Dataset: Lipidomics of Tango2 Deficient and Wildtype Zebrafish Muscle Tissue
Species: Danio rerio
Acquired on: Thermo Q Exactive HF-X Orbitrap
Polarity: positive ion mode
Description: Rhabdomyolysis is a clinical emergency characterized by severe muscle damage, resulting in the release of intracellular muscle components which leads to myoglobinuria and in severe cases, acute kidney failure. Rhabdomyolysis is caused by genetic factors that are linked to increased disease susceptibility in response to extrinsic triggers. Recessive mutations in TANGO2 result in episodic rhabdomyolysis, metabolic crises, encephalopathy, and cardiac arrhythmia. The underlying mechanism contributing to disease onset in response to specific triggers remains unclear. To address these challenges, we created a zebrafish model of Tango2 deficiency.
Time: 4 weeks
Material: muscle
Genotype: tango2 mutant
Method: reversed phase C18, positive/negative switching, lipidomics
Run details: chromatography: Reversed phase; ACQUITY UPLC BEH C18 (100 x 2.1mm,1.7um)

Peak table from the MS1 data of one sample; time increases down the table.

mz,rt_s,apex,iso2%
236.1494,66,4.1e7,-
258.1103,66,3.0e7,-
485.3588,66,6.3e6,-
585.3756,66,3.4e6,-
239.1061,68,4.4e7,-
527.1587,68,1.4e7,-
261.0881,68,6.8e6,-
229.1549,68,6.2e6,-
599.3909,68,3.4e6,-
241.1548,68,3.0e6,-
202.1803,68,2.8e6,-
365.1058,69,4.9e7,-
417.3366,69,4.8e7,5
291.0702,69,2.4e7,-
204.1233,69,1.5e7,-
318.0812,69,1.1e7,-
306.0811,69,6.5e6,-
218.1390,69,3.9e6,-
283.0700,69,3.4e6,-
316.2121,69,3.3e6,-
593.2531,70,5.1e7,11
577.2791,70,3.6e7,6
399.3261,70,3.1e7,-
307.0442,70,2.3e7,-
550.3415,70,1.3e7,-
353.1458,70,1.3e7,-
236.0780,70,8.8e6,-
470.3844,70,5.4e6,-
740.2500,70,4.9e6,-
555.2974,70,4.8e6,-
453.2100,70,4.7e6,-
381.0798,70,4.6e6,-
409.1839,70,4.6e6,-
329.0261,70,4.3e6,-
1147.5436,70,4.2e6,-
497.2363,70,4.0e6,-
322.0552,70,3.9e6,-
313.0521,70,3.9e6,-
585.2893,70,3.3e6,-
761.4566,70,3.1e6,-
541.2624,70,3.0e6,-
218.0675,70,2.7e6,-
686.3653,70,2.6e6,-
491.3140,71,2.3e7,7
609.2270,71,2.2e7,22
571.2718,71,5.2e6,-
334.0550,71,4.7e6,-
365.1576,71,3.7e6,-
756.2235,71,3.2e6,-
373.1263,73,7.2e6,-
435.1631,73,4.7e6,-
584.4525,73,4.6e6,-
505.2049,73,4.6e6,-
447.1631,73,4.1e6,-
299.0893,73,3.7e6,-
623.2672,73,2.8e6,-
567.2409,73,2.7e6,-
375.1419,73,2.7e6,-
419.1680,74,1.5e7,-
357.1312,74,1.2e7,-
431.1682,74,9.9e6,-
400.3295,74,9.3e6,-
361.1261,74,8.1e6,-
477.2101,74,8.0e6,-
487.1948,74,7.8e6,-
493.2049,74,7.4e6,-
489.2106,74,6.7e6,-
399.1419,74,6.6e6,-
451.3735,74,6.6e6,-
429.1531,74,5.7e6,-
469.1840,74,5.6e6,-
549.2308,74,5.5e6,-
355.1156,74,5.4e6,-
339.1206,74,5.0e6,-
387.1421,74,4.9e6,-
443.1684,74,4.8e6,-
607.2725,74,4.5e6,-
529.2061,74,4.5e6,-
369.1313,74,4.4e6,-
551.2469,74,4.4e6,-
561.2313,74,3.9e6,-
287.0893,74,3.9e6,-
605.2567,74,3.9e6,-
663.2990,74,3.8e6,-
603.2784,74,3.8e6,-
547.2158,74,3.7e6,-
491.1894,74,3.7e6,-
485.1795,74,3.7e6,-
503.1899,74,3.7e6,-
411.1419,74,3.7e6,-
517.2068,74,3.5e6,-
547.2528,74,3.5e6,-
563.2468,74,3.3e6,-
619.2730,74,3.2e6,-
385.1262,74,3.2e6,-
329.1571,74,3.2e6,-
441.1523,74,3.1e6,-
603.2418,74,3.0e6,-
665.3148,74,2.9e6,-
661.2833,74,2.7e6,-
559.2156,74,2.7e6,-
325.1049,74,2.7e6,-
461.1795,74,2.7e6,-
471.1638,74,2.7e6,-
575.2463,74,2.6e6,-
432.0647,74,2.6e6,-
345.1311,75,2.0e7,8
533.2367,75,9.9e6,-
471.1998,75,8.9e6,-
589.2625,75,6.7e6,-
531.2213,75,6.6e6,-
545.2369,75,6.5e6,-
473.1792,75,6.2e6,-
453.3888,75,5.6e6,-
427.1728,75,5.6e6,-
452.3810,75,5.1e6,-
543.2212,75,5.0e6,-
591.2780,75,4.7e6,-
587.2471,75,4.5e6,-
359.1469,75,4.5e6,-
455.1683,75,4.4e6,-
647.3041,75,4.4e6,-
327.1206,75,4.4e6,-
601.2627,75,4.2e6,-
371.1470,75,4.1e6,-
433.1839,75,4.0e6,-
575.2841,75,3.6e6,-
417.1886,75,3.2e6,-
631.3086,75,3.2e6,-
535.2517,75,3.0e6,-
659.3039,75,2.9e6,-
381.1312,75,2.9e6,-
511.1956,75,2.8e6,-
401.1575,77,1.4e7,-
459.1995,77,1.3e7,-
475.1945,77,1.2e7,-
403.1731,77,1.1e7,-
515.2263,77,9.5e6,-
385.1626,77,8.7e6,-
413.1575,77,8.7e6,-
415.1731,77,8.2e6,-
517.2421,77,8.2e6,-
397.1625,77,7.6e6,-
417.1525,77,7.2e6,-
527.2263,77,6.8e6,-
513.2108,77,6.2e6,-
529.2422,77,6.1e6,-
455.2046,77,6.0e6,-
341.1363,77,5.4e6,-
343.1155,77,5.0e6,-
453.1889,77,4.8e6,-
501.2109,77,4.8e6,-
571.2509,77,4.6e6,-
511.2315,77,4.6e6,-
461.2151,77,4.2e6,-
483.2002,77,4.1e6,-
645.2888,77,4.1e6,-
585.2675,77,3.9e6,-
557.2735,77,3.9e6,-
499.1957,77,3.8e6,-
485.2157,77,3.8e6,-
445.1840,77,3.6e6,-
501.2467,77,3.6e6,-
557.2367,77,3.4e6,-
395.1470,77,3.4e6,-
569.2366,77,3.4e6,-
629.2933,77,3.3e6,-
541.2427,77,3.2e6,-
437.1940,77,3.1e6,-
353.1353,77,3.1e6,-
525.2112,77,3.1e6,-
587.2841,77,3.1e6,-
467.2052,77,3.0e6,-
411.1786,77,3.0e6,-
271.0943,77,3.0e6,-
457.2202,77,2.9e6,-
627.2783,77,2.8e6,-
643.2741,77,2.8e6,-
583.2541,77,2.8e6,-
346.2530,77,2.7e6,-
429.1888,77,2.7e6,-
559.2527,77,2.7e6,-
491.2252,77,2.6e6,-
457.1838,78,9.0e6,-
573.2679,78,6.2e6,-
329.1361,78,5.5e6,-
473.2152,78,5.4e6,-
439.1732,78,5.2e6,-
497.2158,78,5.0e6,-
399.1779,78,4.3e6,-
555.2576,78,4.1e6,-
531.2579,78,3.6e6,-
481.2213,78,3.0e6,-
381.1675,81,3.5e6,-
441.1888,82,8.5e6,-
499.2311,82,6.9e6,-
443.2045,82,6.7e6,-
502.2454,82,3.4e6,-
367.1521,82,3.2e6,-
569.2735,82,2.8e6,-
383.1827,82,2.7e6,-
427.2092,82,2.6e6,-
409.1623,84,2.2e7,-
486.2853,84,1.6e7,-
441.1312,84,7.7e6,-
513.2473,84,4.4e6,-
483.2362,84,3.5e6,-
439.2096,84,3.2e6,-
613.2987,84,2.8e6,-
369.1682,85,3.1e6,-
414.2154,85,3.0e6,-
404.2068,87,1.1e7,-
267.1227,87,4.6e6,-
451.3733,89,1.5e7,-
453.3884,89,8.9e6,-
376.2595,89,7.0e6,-
488.2773,93,1.4e7,-
387.1933,101,3.2e7,3
490.2933,101,1.6e7,5
331.1306,101,1.3e7,-
425.1496,101,8.4e6,-
362.3265,101,7.8e6,-
409.1755,101,3.7e6,-
327.0781,101,3.0e6,-
394.2951,101,2.6e6,-
850.5433,103,3.0e6,-
343.2955,105,3.7e6,-
272.2585,105,3.1e6,-
304.2999,106,4.9e6,-
230.2479,106,4.3e6,-
519.3165,106,3.4e6,-
554.2645,109,4.0e7,-
538.2907,109,4.0e7,-
420.3107,109,1.4e7,-
1031.6107,109,8.6e6,-
498.2979,109,6.8e6,-
385.3176,109,5.5e6,-
522.3168,109,5.3e6,-
528.3086,109,4.1e6,-
495.1910,109,3.8e6,-
371.1980,109,3.3e6,-
370.2951,109,2.7e6,-
327.3369,109,2.6e6,-
1057.6247,111,1.8e7,-
504.3086,111,1.2e7,6
479.2168,111,6.7e6,-
537.2255,111,5.8e6,-
466.2926,111,4.2e6,-
525.3170,111,2.9e6,-
580.2800,112,5.9e7,-
565.3096,112,1.9e7,-
474.2615,112,1.1e7,-
333.2423,112,1.1e7,-
1033.6255,113,1.6e7,-
521.2064,115,5.1e6,-
481.2327,116,1.8e7,-
581.2835,116,1.7e7,-
492.3084,116,1.5e7,6
524.3327,116,1.2e7,-
497.2067,116,8.6e6,-
446.3266,116,4.9e6,-
298.3468,117,2.6e6,-
505.2333,119,9.2e6,-
548.3327,119,7.8e6,-
499.2688,119,3.7e6,-
564.3060,120,5.4e7,-
524.3131,120,7.8e6,-
582.2806,120,5.4e6,-
1083.6414,121,2.2e7,-
1105.6231,121,3.1e6,-
1081.6236,123,1.0e7,-
1065.6502,123,6.5e6,-
1009.6260,123,3.6e6,-
1017.5930,123,3.2e6,-
541.3097,124,3.0e7,-
422.3263,124,2.7e7,5
500.3133,124,2.3e7,-
500.2775,124,2.0e7,-
480.3082,124,1.2e7,-
985.6261,124,7.2e6,-
1041.6500,124,6.3e6,20
530.3248,124,5.9e6,-
1073.5983,124,4.6e6,-
218.8668,124,4.6e6,-
549.3384,124,4.0e6,-
993.5940,124,3.0e6,-
1088.5543,124,2.7e6,-
1109.6573,125,2.1e7,-
359.2579,125,1.3e7,-
1123.6137,125,4.1e6,-
1131.6370,125,3.5e6,-
1047.6407,125,2.8e6,-
226.1201,125,2.7e6,-
1107.6395,127,1.3e7,-
1091.6663,127,7.1e6,-
282.2790,127,4.1e6,-
415.3431,127,4.1e6,-
1138.5702,127,2.8e6,-
341.3525,128,2.5e7,-
335.2579,129,3.4e7,3
476.2772,129,3.2e7,5
1011.6417,129,8.9e6,-
551.3318,129,7.0e6,-
372.3109,129,3.4e6,-
1043.6089,129,3.1e6,-
498.2591,129,3.0e6,-
1073.6573,131,3.8e6,-
616.4625,131,3.3e6,-
468.3085,132,5.4e7,4
490.2910,132,3.7e6,-
461.2877,132,2.9e6,-
506.3242,134,2.9e7,-
547.2220,134,8.2e6,-
572.4363,134,5.0e6,-
570.2842,134,4.5e6,-
531.2483,135,1.8e7,7
528.4100,135,6.7e6,-
556.3391,135,5.5e6,-
533.2833,135,3.2e6,-
218.8716,135,3.1e6,-
472.3421,135,2.9e6,-
583.2987,136,5.1e6,-
1111.6726,138,4.0e7,26
574.3480,138,1.6e7,8
1157.6551,138,1.1e7,26
484.3843,138,7.4e6,-
1141.6813,138,6.5e6,36
268.2634,138,6.3e6,-
1133.6541,138,4.9e6,-
1093.6236,138,4.7e6,32
448.3422,138,3.5e6,-
1067.6657,138,3.3e6,-
1117.6812,138,3.0e6,-
1188.5836,138,2.9e6,-
548.2260,138,2.9e6,-
1061.6570,139,4.5e7,-
550.3284,139,2.0e7,-
532.2800,139,1.1e7,-
398.3263,139,7.2e6,-
1038.6603,139,7.1e6,-
332.3310,139,6.3e6,-
1049.6579,139,5.9e6,30
987.6407,139,4.4e6,-
505.3131,139,3.8e6,-
457.2323,139,2.8e6,-
440.3579,140,5.3e6,-
1093.6826,140,4.4e6,-
476.3132,140,3.6e6,-
1013.6572,142,2.1e7,17
385.2736,144,5.1e7,4
1045.6253,144,3.9e6,-
396.3319,144,3.7e6,-
355.3682,146,4.3e7,4
1063.6719,146,3.0e7,21
566.3220,146,2.3e7,-
582.2958,146,1.5e7,-
296.2947,146,9.7e6,-
548.2745,146,5.6e6,-
550.3493,146,4.4e6,-
354.2790,146,2.8e6,-
1051.5770,146,2.6e6,-
507.2481,147,3.8e6,-
1025.6585,147,3.6e6,-
311.2579,147,3.3e6,-
1069.6806,147,2.8e6,-
504.3058,148,6.3e6,-
386.3264,148,4.0e6,-
424.3421,151,1.6e7,3
1001.6570,151,1.0e7,19
499.2217,151,4.7e6,-
558.2958,152,5.5e7,9
502.3286,152,1.9e7,7
1090.6897,152,7.9e6,-
1045.6814,152,7.4e6,22
1092.5845,152,3.0e6,-
526.3479,154,2.0e7,5
483.2484,154,1.6e7,-
361.2737,154,1.2e7,-
608.3123,154,5.2e6,19
467.2751,154,3.6e6,-
502.2931,155,1.9e7,-
592.3378,155,8.2e6,-
1027.6741,155,6.7e6,18
326.3780,158,5.0e6,-
337.2737,161,2.1e7,-
478.2931,161,1.8e7,4
500.2753,161,3.0e6,-
546.2973,163,2.7e6,-
530.3221,165,5.9e6,-
281.2952,166,5.7e6,-
539.2412,169,1.1e7,10
523.2672,169,9.7e6,-
282.2793,169,6.9e6,-
279.2797,170,1.1e7,-
596.3716,172,1.9e7,9
284.3313,173,1.5e7,2
653.3007,173,5.5e6,-
377.2688,174,4.8e6,-
584.3951,174,3.8e6,-
359.2768,174,2.7e6,-
